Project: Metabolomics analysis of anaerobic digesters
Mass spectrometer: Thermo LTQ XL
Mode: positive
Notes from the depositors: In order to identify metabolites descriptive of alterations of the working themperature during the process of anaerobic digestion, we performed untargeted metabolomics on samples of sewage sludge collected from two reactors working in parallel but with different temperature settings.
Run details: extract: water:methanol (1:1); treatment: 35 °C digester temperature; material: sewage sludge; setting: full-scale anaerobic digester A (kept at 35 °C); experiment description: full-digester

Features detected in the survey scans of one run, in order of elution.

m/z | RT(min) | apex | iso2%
297.242 | 0.81 | 6.4e4 | -
512.414 | 0.81 | 6.2e4 | -
526.430 | 0.81 | 5.9e4 | -
287.116 | 0.81 | 5.9e4 | -
556.441 | 0.81 | 5.3e4 | -
674.504 | 0.81 | 5.3e4 | -
732.546 | 0.81 | 4.0e4 | -
331.208 | 0.81 | 3.5e4 | -
293.211 | 0.81 | 3.3e4 | -
546.399 | 0.81 | 2.9e4 | -
284.170 | 0.81 | 2.8e4 | -
540.445 | 0.81 | 2.5e4 | -
268.097 | 0.81 | 1.7e4 | -
600.431 | 0.81 | 1.6e4 | -
586.414 | 0.81 | 1.5e4 | -
81.044 | 0.81 | 1.4e4 | -
643.467 | 0.83 | 6.3e4 | -
614.446 | 0.83 | 5.9e4 | -
284.222 | 0.83 | 5.5e4 | -
672.490 | 0.83 | 5.1e4 | -
400.290 | 0.83 | 5.0e4 | -
324.069 | 0.83 | 5.0e4 | -
114.091 | 0.83 | 4.1e4 | -
295.211 | 0.83 | 4.1e4 | -
730.531 | 0.83 | 3.3e4 | -
570.455 | 0.83 | 3.2e4 | -
173.092 | 0.83 | 3.2e4 | -
601.437 | 0.83 | 3.0e4 | -
389.249 | 0.83 | 3.0e4 | -
347.204 | 0.83 | 2.8e4 | -
289.201 | 0.83 | 2.7e4 | -
66.149 | 0.83 | 2.0e4 | -
308.095 | 0.83 | 1.9e4 | -
484.348 | 0.83 | 1.8e4 | -
289.162 | 0.83 | 1.7e4 | -
316.284 | 0.83 | 1.7e4 | -
194.598 | 0.83 | 1.7e4 | -
300.289 | 0.84 | 2.5e5 | -
286.273 | 0.84 | 1.3e5 | -
556.404 | 0.84 | 8.1e4 | -
527.383 | 0.84 | 5.7e4 | -
585.425 | 0.84 | 4.5e4 | -
689.490 | 0.84 | 1.8e4 | -
242.175 | 0.84 | 1.7e4 | -
144.983 | 0.84 | 1.5e4 | -
678.482 | 0.84 | 1.2e4 | -
542.389 | 0.84 | 9.8e3 | -
258.242 | 0.85 | 3.7e5 | -
290.268 | 0.85 | 6.2e4 | -
279.158 | 0.85 | 1.2e4 | -
387.235 | 0.85 | 1.1e4 | -
140.001 | 0.85 | 1.1e4 | -
406.202 | 0.87 | 2.3e5 | -
242.284 | 0.87 | 1.6e5 | -
326.378 | 0.87 | 4.3e4 | -
118.086 | 0.87 | 2.3e4 | -
244.226 | 0.87 | 1.4e4 | -
286.119 | 0.87 | 1.3e4 | -
416.248 | 0.87 | 9.9e3 | -
67.029 | 0.87 | 8.5e3 | -
358.367 | 0.88 | 1.9e4 | -
123.091 | 0.90 | 8.7e4 | -
101.070 | 0.90 | 3.7e4 | -
316.212 | 0.90 | 1.3e4 | -
372.259 | 0.90 | 1.2e4 | -
330.336 | 0.91 | 2.5e4 | -
124.086 | 0.91 | 2.2e4 | -
246.206 | 0.91 | 1.2e4 | -
111.066 | 0.91 | 8.7e3 | -
304.299 | 0.94 | 4.9e4 | -
287.116 | 0.94 | 3.3e4 | -
356.352 | 0.94 | 1.3e4 | -
324.237 | 0.94 | 1.2e4 | -
165.113 | 0.96 | 1.5e4 | -
399.357 | 0.96 | 9.4e3 | -
64.015 | 0.97 | 2.2e5 | -
372.347 | 0.97 | 1.4e4 | -
227.175 | 0.99 | 3.4e4 | -
302.305 | 0.99 | 2.2e4 | -
179.040 | 1.01 | 8.7e4 | -
101.071 | 1.01 | 2.5e4 | -
273.167 | 1.01 | 1.8e4 | -
317.193 | 1.01 | 8.1e3 | -
74.096 | 1.02 | 5.9e4 | -
209.138 | 1.02 | 1.3e4 | -
88.063 | 1.02 | 1.2e4 | -
711.069 | 1.05 | 1.6e5 | -
715.063 | 1.05 | 1.5e5 | -
130.158 | 1.05 | 2.4e4 | -
122.096 | 1.05 | 1.3e4 | -
71.037 | 1.05 | 1.1e4 | -
268.103 | 1.05 | 8.9e3 | -
707.075 | 1.07 | 2.1e4 | -
285.031 | 1.07 | 9.8e3 | -
440.321 | 1.07 | 9.4e3 | -
131.081 | 1.07 | 8.5e3 | -
88.063 | 1.08 | 1.8e4 | -
268.097 | 1.08 | 8.1e3 | -
114.091 | 1.10 | 1.8e4 | -
714.063 | 1.10 | 1.1e4 | -
342.044 | 1.11 | 2.5e4 | -
88.075 | 1.13 | 9.1e4 | -
721.054 | 1.13 | 1.2e4 | -
468.389 | 1.13 | 1.1e4 | -
232.043 | 1.14 | 1.6e4 | -
424.362 | 1.14 | 1.2e4 | -
397.294 | 1.14 | 8.1e3 | -
207.159 | 1.16 | 1.6e4 | -
712.066 | 1.16 | 1.5e4 | -
512.414 | 1.16 | 1.0e4 | -
194.070 | 1.16 | 8.3e3 | -
243.097 | 1.17 | 8.5e3 | -
713.066 | 1.19 | 1.9e5 | -
717.060 | 1.19 | 8.4e4 | -
88.063 | 1.20 | 1.5e4 | -
328.196 | 1.20 | 8.6e3 | -
59.060 | 1.23 | 3.3e5 | -
79.989 | 1.28 | 1.3e5 | -
179.040 | 1.29 | 1.3e5 | -
175.096 | 1.29 | 4.6e4 | -
141.066 | 1.29 | 1.0e4 | -
230.046 | 1.31 | 1.4e4 | -
133.085 | 1.32 | 1.9e4 | -
283.049 | 1.34 | 4.4e4 | -
177.043 | 1.35 | 1.4e5 | -
151.096 | 1.35 | 1.2e5 | -
168.122 | 1.35 | 5.2e4 | -
287.116 | 1.35 | 1.5e4 | -
452.394 | 1.35 | 1.0e4 | -
267.180 | 1.35 | 8.1e3 | -
285.046 | 1.37 | 5.7e4 | -
74.096 | 1.37 | 4.6e4 | -
215.175 | 1.37 | 2.1e4 | -
71.037 | 1.37 | 1.0e4 | -
338.050 | 1.38 | 7.0e4 | -
89.059 | 1.38 | 2.8e4 | -
101.071 | 1.38 | 1.8e4 | -
438.378 | 1.38 | 1.7e4 | -
173.078 | 1.38 | 1.5e4 | -
340.047 | 1.40 | 6.2e4 | -
83.060 | 1.40 | 5.8e4 | -
166.107 | 1.40 | 1.8e4 | -
212.149 | 1.41 | 6.3e4 | -
502.372 | 1.41 | 3.0e4 | -
709.072 | 1.43 | 8.1e4 | -
196.125 | 1.43 | 2.4e4 | -
287.043 | 1.44 | 3.9e4 | -
196.067 | 1.44 | 9.2e3 | -
64.015 | 1.46 | 2.2e5 | -
400.290 | 1.46 | 8.9e3 | -
60.044 | 1.47 | 2.3e5 | -
79.989 | 1.47 | 2.0e5 | -
217.104 | 1.47 | 4.9e4 | -
193.106 | 1.49 | 1.8e4 | -
88.063 | 1.49 | 1.6e4 | -
175.096 | 1.54 | 1.4e5 | -
289.040 | 1.54 | 1.1e4 | -
79.989 | 1.55 | 2.3e5 | -
210.133 | 1.55 | 6.0e4 | -
397.294 | 1.55 | 8.2e3 | -
105.042 | 1.55 | 8.0e3 | -
215.088 | 1.57 | 1.6e4 | -
234.040 | 1.60 | 1.1e4 | -
243.170 | 1.63 | 1.1e4 | -
243.287 | 1.63 | 9.9e3 | -
64.015 | 1.64 | 2.4e5 | -
134.081 | 1.64 | 8.7e3 | -
60.044 | 1.66 | 2.4e5 | -
59.060 | 1.69 | 2.9e5 | -
159.043 | 1.69 | 3.7e4 | -
142.016 | 1.69 | 2.1e4 | -
318.300 | 1.69 | 8.2e3 | -
60.044 | 1.73 | 2.6e5 | -
64.015 | 1.75 | 3.1e5 | -
181.037 | 1.75 | 2.9e4 | -
89.059 | 1.76 | 1.6e4 | -
662.046 | 1.76 | 8.9e3 | -
380.337 | 1.76 | 8.1e3 | -
60.044 | 1.78 | 2.6e5 | -
83.060 | 1.78 | 1.5e4 | -
79.989 | 1.79 | 3.2e5 | -
59.060 | 1.81 | 3.0e5 | -
257.178 | 1.84 | 9.8e3 | -
285.032 | 1.84 | 8.7e3 | -
123.091 | 1.87 | 5.2e4 | -
59.060 | 1.88 | 2.9e5 | -
64.015 | 1.88 | 2.6e5 | -
60.044 | 1.88 | 2.6e5 | -
287.116 | 1.93 | 1.6e4 | -
177.043 | 1.95 | 7.4e4 | -
306.263 | 1.96 | 1.8e4 | -
168.122 | 1.96 | 8.5e3 | -
266.124 | 1.98 | 2.1e4 | -
83.060 | 1.98 | 1.4e4 | -
81.044 | 1.98 | 9.6e3 | -
59.060 | 1.99 | 3.1e5 | -
164.109 | 2.01 | 1.6e5 | -
496.419 | 2.01 | 8.5e3 | -
219.122 | 2.02 | 4.4e4 | -
88.063 | 2.02 | 1.2e4 | -
74.096 | 2.04 | 4.8e4 | -
147.043 | 2.04 | 3.3e4 | -
301.204 | 2.05 | 1.6e4 | -
716.059 | 2.05 | 1.2e4 | -
165.113 | 2.05 | 1.1e4 | -
512.414 | 2.05 | 8.7e3 | -
256.175 | 2.07 | 1.2e5 | -
255.162 | 2.07 | 9.8e3 | -
88.063 | 2.07 | 9.8e3 | -
296.185 | 2.07 | 9.6e3 | -
59.060 | 2.08 | 3.5e5 | -
239.148 | 2.08 | 2.4e5 | -
482.404 | 2.08 | 1.6e4 | -
105.042 | 2.08 | 1.2e4 | -
459.350 | 2.08 | 1.1e4 | -
89.059 | 2.08 | 8.8e3 | -
179.040 | 2.10 | 1.6e5 | -
177.043 | 2.10 | 1.5e5 | -
136.061 | 2.10 | 2.1e4 | -
721.054 | 2.10 | 1.4e4 | -
526.430 | 2.10 | 9.9e3 | -
358.367 | 2.10 | 8.7e3 | -
336.053 | 2.11 | 4.0e4 | -
719.058 | 2.11 | 3.7e4 | -
232.043 | 2.11 | 1.4e4 | -
285.032 | 2.11 | 8.7e3 | -
394.352 | 2.14 | 1.3e4 | -
318.300 | 2.14 | 1.1e4 | -
283.174 | 2.16 | 4.4e4 | -
88.075 | 2.17 | 1.1e5 | -
261.130 | 2.20 | 4.9e4 | -
378.321 | 2.20 | 9.2e3 | -
232.043 | 2.22 | 1.3e4 | -
59.060 | 2.23 | 2.5e5 | -
305.156 | 2.23 | 1.8e4 | -
81.044 | 2.23 | 1.1e4 | -
254.159 | 2.25 | 7.3e4 | -
259.114 | 2.25 | 2.6e4 | -
424.363 | 2.25 | 9.1e3 | -
458.346 | 2.28 | 3.8e4 | -
165.113 | 2.28 | 9.0e3 | -
356.352 | 2.28 | 8.1e3 | -
137.045 | 2.31 | 2.1e5 | -
287.116 | 2.33 | 2.4e4 | -
136.061 | 2.36 | 8.4e4 | -
267.046 | 2.37 | 1.5e4 | -
114.091 | 2.37 | 9.3e3 | -
214.016 | 2.39 | 3.8e4 | -
118.086 | 2.39 | 8.7e3 | -
133.027 | 2.40 | 1.8e4 | -
79.989 | 2.42 | 3.2e5 | -
287.116 | 2.43 | 4.4e4 | -
397.294 | 2.43 | 8.7e3 | -
59.060 | 2.45 | 2.0e5 | -
136.061 | 2.45 | 1.6e5 | -
227.175 | 2.45 | 4.6e4 | -
88.075 | 2.46 | 2.3e5 | -
83.060 | 2.46 | 2.9e4 | -
272.170 | 2.46 | 1.4e4 | -
252.102 | 2.48 | 1.3e4 | -
105.042 | 2.48 | 1.2e4 | -
101.071 | 2.49 | 3.0e4 | -
244.190 | 2.49 | 1.3e4 | -
145.097 | 2.53 | 3.3e5 | -
136.061 | 2.53 | 2.0e5 | -
200.901 | 2.53 | 1.2e4 | -
81.987 | 2.54 | 1.8e4 | -
60.044 | 2.57 | 2.9e5 | -
118.086 | 2.57 | 1.2e4 | -
64.015 | 2.59 | 3.3e5 | -
59.060 | 2.59 | 2.2e5 | -
159.043 | 2.59 | 1.2e5 | -
253.106 | 2.59 | 2.4e4 | -
112.895 | 2.59 | 1.0e4 | -
105.042 | 2.59 | 9.8e3 | -
136.061 | 2.62 | 2.6e5 | -
252.103 | 2.63 | 1.6e4 | -
59.060 | 2.65 | 2.2e5 | -
253.112 | 2.65 | 2.0e5 | -
345.230 | 2.65 | 8.8e3 | -
199.180 | 2.66 | 9.1e3 | -
128.070 | 2.68 | 7.5e4 | -
145.097 | 2.69 | 3.5e5 | -
144.982 | 2.69 | 1.2e5 | -
252.098 | 2.69 | 8.7e3 | -
300.201 | 2.73 | 1.1e5 | -
96.921 | 2.73 | 1.7e4 | -
123.092 | 2.73 | 1.3e4 | -
80.947 | 2.73 | 1.2e4 | -
286.119 | 2.73 | 9.7e3 | -
252.120 | 2.73 | 9.0e3 | -
268.097 | 2.74 | 2.6e4 | -
252.114 | 2.74 | 2.2e4 | -
130.086 | 2.74 | 1.6e4 | -
286.106 | 2.74 | 8.0e3 | -
136.061 | 2.76 | 2.7e5 | -
157.096 | 2.76 | 9.7e3 | -
145.097 | 2.77 | 3.4e5 | -
60.044 | 2.77 | 2.4e5 | -
60.044 | 2.80 | 2.8e5 | -
252.116 | 2.80 | 1.9e4 | -
165.113 | 2.80 | 1.0e4 | -
252.099 | 2.80 | 8.3e3 | -
270.107 | 2.80 | 8.1e3 | -
88.075 | 2.82 | 2.5e5 | -
137.043 | 2.82 | 2.5e4 | -
148.096 | 2.85 | 2.3e5 | -
64.015 | 2.86 | 3.6e5 | -
136.061 | 2.86 | 3.1e5 | -
288.109 | 2.86 | 2.8e4 | -
252.103 | 2.88 | 1.4e4 | -
268.111 | 2.89 | 1.3e4 | -
321.131 | 2.89 | 1.1e4 | -
64.015 | 2.93 | 2.4e5 | -
287.116 | 2.93 | 5.1e4 | -
145.097 | 2.96 | 1.7e5 | -
59.060 | 2.97 | 2.1e5 | -
175.001 | 2.97 | 3.1e4 | -
258.242 | 2.97 | 1.2e4 | -
252.103 | 2.97 | 1.1e4 | -
136.061 | 2.99 | 2.5e5 | -
157.993 | 2.99 | 2.5e4 | -
268.097 | 2.99 | 1.9e4 | -
284.178 | 2.99 | 8.9e3 | -
181.027 | 3.00 | 2.0e4 | -
64.015 | 3.02 | 3.5e5 | -
273.084 | 3.05 | 1.6e4 | -
130.158 | 3.06 | 2.1e4 | -
152.959 | 3.06 | 1.8e4 | -
59.060 | 3.08 | 1.9e5 | -
175.020 | 3.08 | 1.2e4 | -
118.086 | 3.11 | 9.7e3 | -
59.060 | 3.13 | 2.3e5 | -
159.043 | 3.13 | 9.5e4 | -
269.100 | 3.13 | 2.0e4 | -
60.044 | 3.14 | 3.2e5 | -
397.294 | 3.14 | 8.4e3 | -
88.075 | 3.16 | 2.8e5 | -
268.109 | 3.19 | 1.7e4 | -
711.070 | 3.19 | 1.0e4 | -
136.061 | 3.20 | 2.9e5 | -
138.042 | 3.20 | 2.8e4 | -
111.066 | 3.20 | 2.4e4 | -
286.119 | 3.20 | 1.7e4 | -
224.114 | 3.20 | 1.3e4 | -
330.336 | 3.20 | 1.2e4 | -
328.321 | 3.20 | 1.2e4 | -
60.044 | 3.22 | 2.8e5 | -
81.987 | 3.22 | 2.6e4 | -
114.091 | 3.22 | 1.3e4 | -
141.032 | 3.22 | 1.1e4 | -
231.170 | 3.23 | 3.2e4 | -
137.064 | 3.23 | 9.3e3 | -
199.038 | 3.26 | 1.1e4 | -
165.113 | 3.26 | 9.4e3 | -
88.075 | 3.29 | 2.8e5 | -
105.042 | 3.29 | 1.3e4 | -
96.921 | 3.29 | 1.1e4 | -
286.106 | 3.29 | 8.7e3 | -
59.060 | 3.31 | 2.1e5 | -
272.100 | 3.31 | 1.4e4 | -
137.064 | 3.33 | 1.2e4 | -
118.086 | 3.34 | 1.0e4 | -
136.999 | 3.34 | 9.6e3 | -
69.044 | 3.36 | 2.1e5 | -
136.061 | 3.37 | 3.3e5 | -
161.091 | 3.37 | 1.0e4 | -
51.193 | 3.37 | 8.1e3 | -
64.015 | 3.40 | 3.8e5 | -
60.044 | 3.40 | 3.0e5 | -
96.921 | 3.40 | 1.2e4 | -
88.075 | 3.45 | 2.9e5 | -
137.041 | 3.45 | 1.2e4 | -
69.044 | 3.46 | 2.1e5 | -
123.092 | 3.48 | 1.3e4 | -
235.082 | 3.48 | 9.5e3 | -
163.017 | 3.50 | 2.1e4 | -
286.107 | 3.50 | 8.7e3 | -
138.049 | 3.51 | 1.4e5 | -
291.048 | 3.51 | 4.4e4 | -
152.959 | 3.51 | 8.7e3 | -
358.368 | 3.51 | 8.5e3 | -
136.061 | 3.53 | 3.6e5 | -
253.093 | 3.54 | 1.8e5 | -
388.147 | 3.57 | 1.0e4 | -
60.044 | 3.59 | 3.3e5 | -
59.060 | 3.59 | 1.9e5 | -
123.091 | 3.59 | 1.5e4 | -
137.052 | 3.59 | 9.9e3 | -
80.948 | 3.59 | 8.6e3 | -
287.116 | 3.62 | 4.7e4 | -
268.099 | 3.62 | 8.8e3 | -
64.015 | 3.63 | 3.5e5 | -
88.075 | 3.63 | 3.1e5 | -
69.044 | 3.63 | 2.1e5 | -
159.043 | 3.63 | 1.0e5 | -
356.352 | 3.63 | 8.3e3 | -
60.044 | 3.65 | 2.9e5 | -
101.071 | 3.65 | 3.9e4 | -
286.118 | 3.65 | 1.6e4 | -
